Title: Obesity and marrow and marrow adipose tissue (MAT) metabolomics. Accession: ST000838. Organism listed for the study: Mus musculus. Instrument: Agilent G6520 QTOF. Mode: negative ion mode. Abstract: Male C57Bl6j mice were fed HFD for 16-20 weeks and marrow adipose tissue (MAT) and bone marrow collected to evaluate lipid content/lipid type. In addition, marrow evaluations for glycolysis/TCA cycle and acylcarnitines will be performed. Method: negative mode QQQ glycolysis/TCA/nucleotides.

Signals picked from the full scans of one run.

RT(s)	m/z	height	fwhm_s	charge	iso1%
1493	490.805	4.5e2	13	-	-
1493	290.906	4.3e2	8	-	-
1494	289.914	5.5e2	7	-	-
1494	276.932	5.3e2	10	-	-
1495	442.873	5.4e2	8	-	-
1497	430.835	5.5e2	48	-	-
1497	332.916	3.9e2	10	-	-
1499	291.083	4.8e2	4	-	-
1503	440.873	6.1e2	18	-	-
1504	293.895	6.2e2	8	-	-
1505	155.948	7.3e2	8	-	-
1505	463.271	4.6e2	15	-	-
1505	535.808	4.2e2	13	-	-
1510	325.020	5.0e2	7	-	-
1512	94.981	6.2e2	22	-	-
1512	160.842	4.9e2	15	-	-
1513	291.088	5.1e2	7	-	-
1513	162.838	4.5e2	7	-	-
1513	490.806	3.8e2	6	-	-
1515	398.866	6.7e2	14	-	-
1515	440.869	5.5e2	5	-	-
1518	289.909	7.3e2	21	-	-
1519	276.934	5.6e2	19	-	-
1519	259.920	4.8e2	6	-	-
1519	155.945	4.7e2	13	-	-
1520	456.832	8.5e2	9	-	-
1520	365.889	7.8e2	36	-	-
1520	503.278	7.0e2	8	-	-
1520	371.868	7.0e2	28	-	-
1520	372.863	5.7e2	15	-	-
1520	346.878	5.6e2	7	-	-
1520	290.904	5.3e2	16	-	-
1520	136.936	4.1e2	13	-	-
1521	289.907	8.5e2	4	-	-
1521	268.902	7.0e2	34	-	-
1521	463.264	6.4e2	19	-	-
1521	160.842	5.8e2	41	-	-
1521	233.059	4.4e2	9	-	-
1527	207.067	6.6e2	11	-	-
1528	503.280	7.1e2	27	-	-
1528	463.267	3.9e2	10	-	-
1532	395.865	4.8e2	10	-	-
1532	475.848	4.7e2	8	-	-
1532	444.868	4.2e2	16	-	-
1533	346.878	5.0e2	12	-	-
1533	156.945	3.8e2	11	-	-
1534	462.269	4.1e2	24	-	-
1535	209.936	4.8e2	8	-	-
1536	291.085	6.4e2	17	-	-
1536	440.874	6.4e2	15	-	-
1536	476.843	4.7e2	16	-	-
1536	233.062	4.3e2	12	-	-
1537	314.906	8.6e2	59	-	-
1537	372.869	8.5e2	11	-	-
1537	578.821	5.7e2	7	-	-
1537	136.938	5.6e2	16	-	-
1537	313.909	5.3e2	40	-	-
1537	463.268	5.2e2	20	-	-
1538	395.869	7.6e2	49	-	-
1540	442.867	9.0e2	46	-	-
1540	430.837	6.1e2	20	-	-
1541	536.812	4.1e2	12	-	-
1542	490.804	5.1e2	30	-	-
1542	332.920	4.7e2	7	-	-
1542	367.888	4.2e2	11	-	-
1544	209.934	7.7e2	51	-	-
1544	535.812	4.7e2	28	-	-
1546	260.918	4.4e2	16	-	-
1549	290.908	6.3e2	26	-	-
1549	476.840	5.4e2	12	-	-
1551	156.946	3.8e2	9	-	-
1553	536.806	3.9e2	11	-	-
1557	398.864	8.7e2	46	-	-
1557	155.947	5.4e2	31	-	-
1558	293.894	7.9e2	14	-	-
1558	191.019	7.9e2	8	-	-
1558	444.869	4.9e2	15	-	-
1559	294.888	7.7e2	9	-	-
1559	372.867	6.8e2	21	-	-
1559	291.085	6.3e2	6	-	-
1559	346.878	5.5e2	32	-	-
1560	259.920	5.7e2	13	-	-
1560	325.018	5.6e2	29	-	-
1562	290.907	5.7e2	21	-	-
1563	156.945	4.9e2	11	-	-
1567	475.842	5.6e2	40	-	-
1567	430.833	5.1e2	12	-	-
1568	209.936	6.6e2	23	-	-
1568	578.820	4.8e2	28	-	-
1569	371.870	8.5e2	43	-	-
1569	489.277	8.0e2	7	-	-
1569	503.281	5.3e2	22	-	-
1570	259.922	7.2e2	79	-	-
1570	463.271	6.1e2	25	-	-
1570	372.869	5.7e2	24	-	-
1570	444.866	5.2e2	8	-	-
1571	476.843	4.1e2	25	-	-
1572	397.868	8.8e2	31	-	-
1573	371.867	8.8e2	10	-	-
1573	490.806	7.1e2	24	-	-
